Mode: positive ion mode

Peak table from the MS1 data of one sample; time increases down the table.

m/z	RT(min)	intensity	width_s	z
713.192	13.73	2.1e1	4	-
435.260	13.74	2.6e1	5	-
546.389	13.74	2.3e1	2	-
673.422	13.74	2.1e1	4	-
291.113	13.74	2.0e1	3	-
143.959	13.75	3.7e1	7	-
1021.452	13.75	3.0e1	5	-
482.326	13.75	2.7e1	8	-
973.449	13.75	2.5e1	6	-
639.134	13.75	2.3e1	9	-
599.409	13.76	3.3e1	16	-
243.883	13.76	2.7e1	7	-
747.425	13.77	7.4e1	5	1
545.383	13.77	5.2e1	5	-
781.357	13.77	2.3e1	3	-
691.402	13.77	3.6e1	5	-
457.229	13.79	4.3e1	7	-
112.517	13.79	3.3e1	36	-
617.412	13.79	2.0e1	7	-
525.371	13.80	6.4e1	8	-
182.967	13.80	3.1e1	23	-
140.996	13.81	3.3e1	8	-
142.984	13.81	2.4e1	3	-
748.446	13.82	2.5e1	4	-
563.393	13.82	2.5e1	4	-
633.416	13.82	2.2e1	4	-
491.168	13.83	2.7e1	13	-
263.238	13.84	4.7e1	28	-
141.983	13.85	3.3e1	4	-
143.962	13.86	4.9e1	7	-
337.277	13.92	5.7e1	7	-
186.981	13.92	3.0e1	15	-
243.885	13.94	3.3e1	16	-
417.243	13.95	6.5e1	5	-
141.982	13.97	4.1e1	8	-
435.261	13.97	2.2e1	3	-
633.411	13.98	5.0e1	7	-
615.396	13.98	3.7e1	4	-
457.228	13.98	3.2e1	5	-
184.986	13.99	6.3e1	22	-
